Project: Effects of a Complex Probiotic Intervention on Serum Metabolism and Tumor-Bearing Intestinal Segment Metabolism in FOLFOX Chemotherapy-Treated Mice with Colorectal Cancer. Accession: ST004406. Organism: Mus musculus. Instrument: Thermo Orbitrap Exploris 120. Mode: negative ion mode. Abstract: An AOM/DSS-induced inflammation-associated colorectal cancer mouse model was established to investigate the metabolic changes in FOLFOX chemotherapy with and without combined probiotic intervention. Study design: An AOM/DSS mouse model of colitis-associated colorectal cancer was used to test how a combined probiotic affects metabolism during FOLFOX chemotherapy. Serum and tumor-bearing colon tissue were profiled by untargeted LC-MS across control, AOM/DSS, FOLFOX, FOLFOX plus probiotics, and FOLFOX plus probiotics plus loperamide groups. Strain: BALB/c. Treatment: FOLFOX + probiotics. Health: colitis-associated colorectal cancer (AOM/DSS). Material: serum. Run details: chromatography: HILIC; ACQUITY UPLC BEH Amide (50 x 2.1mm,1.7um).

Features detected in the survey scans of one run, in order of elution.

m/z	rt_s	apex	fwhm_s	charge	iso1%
257.067	102	2.8e5	10	-	-
548.404	102	2.6e5	4	-	-
145.050	102	2.4e5	5	-	-
195.032	102	2.0e5	5	-	-
184.635	102	1.7e5	5	-	-
871.686	103	1.5e6	13	1	53
869.669	103	6.8e5	5	1	47
129.055	103	4.6e5	15	-	-
815.623	103	4.2e5	4	-	-
843.656	103	4.0e5	5	1	54
267.107	103	3.4e5	3	-	-
329.151	103	3.1e5	14	-	-
817.640	103	3.1e5	3	-	-
279.133	103	2.8e5	5	-	-
115.003	103	2.5e5	4	-	-
85.029	103	2.3e5	13	-	-
82.393	103	2.2e5	6	-	-
499.244	103	1.7e5	6	-	-
96.942	103	1.4e5	7	-	-
89.026	103	1.4e5	7	-	-
87.511	103	1.4e5	3	-	-
111.019	103	1.3e5	3	-	-
163.060	103	1.8e6	4	-	-
737.646	103	6.8e5	5	-	-
283.985	103	5.0e5	4	-	-
75.008	103	5.0e5	21	-	-
82.172	103	4.3e5	7	-	-
785.576	103	3.9e5	4	1	77
81.836	103	2.4e5	7	-	-
142.050	103	1.8e5	21	-	-
76.394	103	1.6e5	5	-	-
116.071	103	1.5e5	3	-	-
775.593	104	1.9e6	6	1	52
131.034	104	8.6e5	13	-	-
275.102	104	5.4e5	3	-	-
87.735	104	4.5e5	5	-	-
685.527	104	4.2e5	7	1	66
236.104	104	3.8e5	15	-	-
673.525	104	3.6e5	7	-	-
861.549	104	3.6e5	6	-	-
594.877	104	3.5e5	3	-	-
133.050	104	3.4e5	8	-	-
773.576	104	2.9e5	4	-	-
345.169	104	2.7e5	3	-	-
593.369	104	2.7e5	3	-	-
542.335	104	2.7e5	7	-	-
727.520	104	2.7e5	5	-	-
308.148	104	2.6e5	4	-	-
521.378	104	2.1e5	4	-	-
325.183	104	2.0e5	12	-	-
819.536	104	1.2e6	7	1	43
112.985	104	1.0e6	19	-	-
577.298	104	7.5e5	6	-	-
415.159	104	5.5e5	3	-	-
335.100	104	5.4e5	5	-	-
605.298	104	4.6e5	5	-	-
859.599	104	4.0e5	5	-	-
546.390	104	3.1e5	7	-	-
299.072	104	2.4e5	4	-	-
893.581	104	2.3e5	5	-	-
205.159	104	2.2e5	11	-	-
618.271	104	2.0e5	5	-	-
255.223	104	1.7e5	5	-	-
182.075	105	1.6e6	3	-	-
880.612	105	1.3e6	3	1	54
219.058	105	1.1e6	3	-	-
84.843	105	8.0e5	6	-	-
87.045	105	7.2e5	9	-	-
179.988	105	4.0e5	15	-	-
879.603	105	3.0e5	4	-	-
190.396	105	2.8e5	5	-	-
580.862	105	2.7e5	5	-	-
80.391	105	2.6e5	7	-	-
245.101	105	2.2e5	3	-	-
520.244	105	2.1e5	9	-	-
581.869	105	2.0e5	5	-	-
690.549	105	1.8e5	5	-	-
800.584	105	1.8e5	3	-	-
872.643	105	1.8e5	6	-	-
255.240	105	1.7e5	3	-	-
84.954	105	1.6e5	3	-	-
237.060	105	1.5e5	6	-	-
112.987	105	1.3e5	4	-	-
843.580	106	1.7e6	7	1	40
176.038	106	1.7e6	3	-	-
744.561	106	7.4e5	5	1	53
859.554	106	6.8e5	5	1	58
139.092	106	6.3e5	3	-	-
73.029	106	5.7e5	19	-	-
84.396	106	5.5e5	6	-	-
520.374	106	5.4e5	7	-	-
189.058	106	3.2e5	3	-	-
924.598	106	2.7e5	5	-	-
819.490	106	2.1e5	7	1	80
595.381	106	2.1e5	7	-	-
963.605	106	2.0e5	3	-	-
114.055	106	1.5e5	3	-	-
726.519	106	9.7e5	8	-	-
265.118	106	6.1e5	3	-	-
835.510	106	5.1e5	7	1	52
130.087	106	4.1e5	4	-	-
83.063	106	4.0e5	6	-	-
701.558	106	3.0e5	3	-	-
143.034	106	2.6e5	3	-	-
873.695	106	2.3e5	11	-	-
83.174	106	1.8e5	3	-	-
895.524	106	1.3e5	4	-	-
750.537	107	1.0e6	8	-	-
116.928	107	8.7e5	16	-	-
531.315	107	5.9e5	3	-	-
97.040	107	4.9e5	11	-	-
518.359	107	4.8e5	6	1	33
566.380	107	3.6e5	5	-	-
803.585	107	3.1e5	12	1	74
642.484	107	2.9e5	6	-	-
552.307	107	2.8e5	7	-	-
298.183	107	2.6e5	3	-	-
269.247	107	2.2e5	12	-	-
875.667	107	2.0e5	3	-	-
80.503	107	1.3e5	6	-	-
94.980	108	1.4e6	8	-	-
629.319	108	1.0e6	5	-	-
947.657	108	8.3e5	3	-	-
211.108	108	6.2e5	21	-	-
975.569	108	5.8e5	3	-	-
217.061	108	5.6e5	9	-	-
116.972	108	4.0e5	11	-	-
99.008	108	3.8e5	15	-	-
187.097	108	3.4e5	6	-	-
640.411	108	3.2e5	5	-	-
235.972	108	3.1e5	10	-	-
496.245	108	2.9e5	13	-	-
919.565	108	2.6e5	5	-	-
192.957	108	2.6e5	12	-	-
112.015	108	1.8e5	13	-	-
574.344	108	1.6e5	5	-	-
437.265	108	1.6e6	4	1	25
115.039	108	1.3e6	6	-	-
642.425	108	1.2e6	4	1	32
193.049	108	1.1e6	4	-	-
307.093	108	1.1e6	5	1	15
506.323	108	9.4e5	5	-	-
618.287	108	7.3e5	4	1	34
529.299	108	7.0e5	3	-	-
605.363	108	6.2e5	7	-	-
796.366	108	5.3e5	3	1	37
393.262	108	5.2e5	5	-	-
248.091	108	5.0e5	10	-	-
435.250	108	4.5e5	7	-	-
401.208	108	4.4e5	2	-	-
536.385	108	3.1e5	5	-	-
624.385	108	2.9e5	4	-	-
659.281	108	2.7e5	4	-	-
145.013	108	2.5e5	7	-	-
901.541	108	2.4e5	13	-	-
321.073	108	2.4e5	13	-	-
304.235	108	2.2e5	11	-	-
440.176	108	2.1e5	8	-	-
241.216	108	1.9e5	9	-	-
863.635	108	1.8e5	6	-	-
76.970	108	1.6e5	6	-	-
664.378	109	1.5e6	4	-	-
1079.667	109	1.5e6	3	1	70
1105.737	109	1.3e6	5	1	66
616.290	109	9.5e5	5	-	-
1103.723	109	7.8e5	4	-	-
640.334	109	7.3e5	4	1	33
201.025	109	7.1e5	9	-	-
158.060	109	6.8e5	20	-	-
632.263	109	6.1e5	3	-	-
131.071	109	5.9e5	3	-	-
680.352	109	5.6e5	5	-	-
664.451	109	5.0e5	4	1	38
634.262	109	4.6e5	3	-	-
177.040	109	4.3e5	13	-	-
172.957	109	3.9e5	10	-	-
565.361	109	3.9e5	4	-	-
516.303	109	3.4e5	3	-	-
889.698	109	3.4e5	5	1	49
244.081	109	2.8e5	13	-	-
636.259	109	2.8e5	4	-	-
641.414	109	2.6e5	3	-	-
199.071	109	2.5e5	14	-	-
638.402	109	2.3e5	3	-	-
86.024	109	2.1e5	13	-	-
121.029	109	2.0e5	11	-	-
183.015	109	2.0e5	13	-	-
240.035	109	1.8e5	11	-	-
134.865	109	1.8e5	48	-	-
538.350	110	1.8e6	5	1	26
1077.651	110	1.4e6	3	1	65
1101.711	110	1.1e6	3	1	57
514.305	110	8.7e5	5	-	-
146.965	110	8.0e5	6	-	-
182.012	110	7.1e5	4	-	-
614.394	110	6.9e5	5	1	45
259.012	110	5.7e5	4	-	-
662.361	110	5.3e5	4	-	-
1075.635	110	4.7e5	5	-	-
325.078	110	4.4e5	3	-	-
652.453	110	4.0e5	5	-	-
987.672	110	3.9e5	4	1	55
571.334	110	3.9e5	5	-	-
643.309	110	3.2e5	3	-	-
607.334	110	2.9e5	8	-	-
1104.669	110	2.8e5	6	-	-
985.657	110	2.8e5	4	-	-
490.329	110	2.6e5	5	-	-
628.409	110	2.6e5	4	-	-
352.098	110	1.9e5	4	-	-
112.051	110	1.6e5	11	-	-
638.437	110	1.7e6	5	1	47
544.315	110	1.4e6	5	1	27
1055.661	110	1.2e6	5	-	-
273.169	110	6.2e5	4	-	-
636.303	110	4.6e5	3	-	-
113.024	110	3.8e5	19	-	-
1099.692	110	3.5e5	5	-	-
865.645	110	2.6e5	9	1	59
541.324	110	2.5e5	3	-	-
983.642	110	2.5e5	5	-	-
628.231	110	2.5e5	3	-	-
652.278	110	2.4e5	3	-	-
221.154	110	2.4e5	12	-	-
570.365	110	2.3e5	3	-	-
277.216	110	2.0e5	13	-	-
327.076	110	1.6e5	3	-	-
117.928	110	1.4e5	7	-	-
1051.634	111	1.7e6	3	1	105
151.006	111	1.3e6	3	-	-
588.258	111	8.8e5	4	1	30
636.420	111	6.9e5	5	1	38
1050.627	111	6.8e5	3	-	-
660.347	111	6.6e5	5	1	43
1076.645	111	6.2e5	4	-	-
604.232	111	5.5e5	3	-	-
606.230	111	4.9e5	4	-	-
612.259	111	4.4e5	4	-	-
587.364	111	4.3e5	3	-	-
615.277	111	4.2e5	4	-	-
676.322	111	3.9e5	4	-	-
433.235	111	3.5e5	4	-	-
566.344	111	3.4e5	4	-	-
494.322	111	3.2e5	5	-	-
119.016	111	3.1e5	9	-	-
757.388	111	3.0e5	3	-	-
638.322	111	2.6e5	5	-	-
608.354	111	2.5e5	3	-	-
570.337	111	2.3e5	5	-	-
622.370	111	2.1e5	3	-	-
630.274	111	2.0e5	3	-	-
639.277	111	1.7e5	3	-	-
193.001	111	1.6e5	5	-	-
580.322	112	1.8e6	5	-	-
504.307	112	1.4e6	5	-	-
652.320	112	1.2e6	4	1	36
612.302	112	1.1e6	4	1	31
409.234	112	1.0e6	4	1	18
959.642	112	8.5e5	5	1	49
226.082	112	6.6e5	4	-	-
628.277	112	6.5e5	3	-	-
1019.606	112	5.4e5	3	1	57
138.055	112	4.7e5	3	-	-
161.081	112	4.6e5	3	-	-
995.606	112	4.5e5	3	-	-
712.331	112	4.1e5	3	-	-
659.510	112	4.1e5	7	-	-
588.360	112	4.0e5	3	-	-
262.059	112	4.0e5	3	-	-
613.382	112	4.0e5	5	-	-
652.488	112	3.3e5	4	-	-
576.329	112	3.1e5	4	-	-
631.251	112	2.9e5	3	-	-
624.422	112	2.9e5	5	-	-
957.628	112	2.9e5	3	-	-
639.322	112	2.5e5	3	-	-
132.867	112	2.5e5	11	-	-
904.563	112	2.4e5	3	-	-
147.029	112	2.2e5	8	-	-
262.092	112	1.8e5	11	-	-
138.587	112	1.7e5	3	-	-
1097.621	112	1.6e6	3	-	-
552.329	112	1.0e6	4	1	32
277.082	112	9.1e5	3	-	-
103.035	112	8.2e5	16	-	-
156.990	112	7.1e5	11	-	-
155.001	112	6.9e5	10	-	-
708.347	112	6.8e5	3	-	-
598.370	112	6.6e5	5	-	-
599.369	112	5.2e5	3	-	-
156.066	112	5.0e5	3	-	-
1124.642	112	4.8e5	3	-	-
537.328	112	4.2e5	3	-	-
528.284	112	3.5e5	3	-	-
219.174	112	3.1e5	13	-	-
502.291	112	2.8e5	3	-	-
650.473	112	2.6e5	3	-	-
286.103	112	1.9e5	3	-	-
297.206	112	1.8e5	3	-	-
125.899	112	1.7e5	7	-	-
628.322	113	1.8e6	3	-	-
478.292	113	1.7e6	4	1	34
1054.662	113	1.7e6	5	-	-
572.347	113	1.6e6	4	-	-
605.320	113	1.5e6	4	-	-
777.572	113	9.6e5	3	1	50
552.307	113	7.1e5	3	-	-
540.328	113	7.1e5	5	-	-
1097.684	113	6.4e5	4	-	-
574.344	113	5.7e5	3	-	-
630.373	113	5.1e5	3	-	-
611.369	113	4.6e5	3	-	-
460.282	113	4.4e5	3	-	-
450.297	113	3.7e5	3	-	-
179.031	113	2.8e5	7	-	-
295.226	113	1.6e5	11	-	-
641.088	113	1.6e5	3	-	-
98.024	114	1.8e6	18	-	-
664.378	114	1.7e6	4	1	30
869.550	114	1.4e6	3	-	-
528.307	114	8.7e5	6	-	-
280.235	114	7.9e5	86	-	-
1101.649	114	7.4e5	2	-	-
624.459	114	5.1e5	3	-	-
610.370	114	5.1e5	8	-	-
288.618	114	4.9e5	3	-	-
656.307	114	4.3e5	7	-	-
327.231	114	3.6e5	14	-	-
102.038	114	2.6e5	9	-	-
740.363	114	2.4e5	7	-	-
88.004	114	2.3e5	13	-	-
227.200	114	2.0e5	13	-	-
476.276	114	1.9e6	4	-	-
176.038	114	1.6e6	3	-	-
867.536	114	1.5e6	3	-	-
565.360	114	1.1e6	5	-	-
680.351	114	8.9e5	5	-	-
1109.711	114	8.7e5	2	-	-
437.265	114	8.3e5	5	-	-
779.588	114	6.0e5	3	-	-
101.172	115	1.3e6	3	-	-
897.541	115	1.2e6	3	-	-
594.375	115	6.4e5	3	-	-
123.901	115	4.3e5	18	-	-
205.028	115	4.2e5	14	-	-
221.640	116	1.6e6	3	-	-
253.216	116	7.5e5	16	-	-
506.323	116	1.9e6	4	-	-
967.548	116	1.1e6	3	1	80
329.141	116	7.2e5	3	-	-
294.178	116	4.5e5	7	-	-
452.276	117	1.9e6	3	-	-
672.371	117	1.0e6	4	-	-
1091.721	117	1.0e6	3	-	-
596.425	117	9.3e5	4	-	-
544.314	117	8.8e5	5	-	-
1099.687	118	1.7e6	3	-	-
670.355	118	1.4e6	3	-	-
782.492	118	1.2e6	3	-	-
566.345	118	1.0e6	3	-	-
152.022	118	8.9e5	6	-	-
830.494	118	6.2e5	5	-	-
1053.651	118	1.5e6	5	1	73
875.559	118	1.3e6	3	-	-
249.087	118	8.9e5	3	-	-
494.321	118	7.9e5	4	-	-
1141.686	118	6.9e5	2	-	-
786.402	118	6.7e5	3	-	-
106.040	118	5.3e5	5	-	-
87.045	118	4.5e5	4	-	-
811.527	118	4.3e5	7	-	-
297.242	118	2.8e5	31	-	-
116.631	119	1.9e6	3	-	-
537.328	119	1.8e6	4	1	29
116.742	119	1.1e6	3	-	-
576.330	119	8.8e5	4	1	32
138.587	119	8.5e5	4	-	-
136.891	119	5.5e5	3	-	-
214.107	119	4.5e5	13	-	-
179.031	119	3.6e5	3	-	-
138.583	119	3.3e5	3	-	-
138.838	119	2.7e5	3	-	-
213.016	119	2.3e5	5	-	-
995.605	120	1.8e6	3	1	57
652.320	120	1.8e6	4	1	31
568.395	120	1.7e6	3	1	40
831.499	120	1.3e6	3	1	55
409.234	120	1.2e6	5	1	29
632.338	120	9.9e5	3	-	-
284.266	120	9.8e5	41	-	-
555.291	120	9.0e5	3	-	-
1047.657	120	8.9e5	3	1	61
904.561	120	7.7e5	4	1	49
133.050	120	7.5e5	5	-	-
559.327	120	7.2e5	3	-	-
97.040	120	5.6e5	4	-	-
1131.676	120	4.7e5	3	1	51
245.092	120	4.3e5	5	-	-
219.174	120	3.8e5	6	-	-
158.081	120	2.9e5	3	-	-
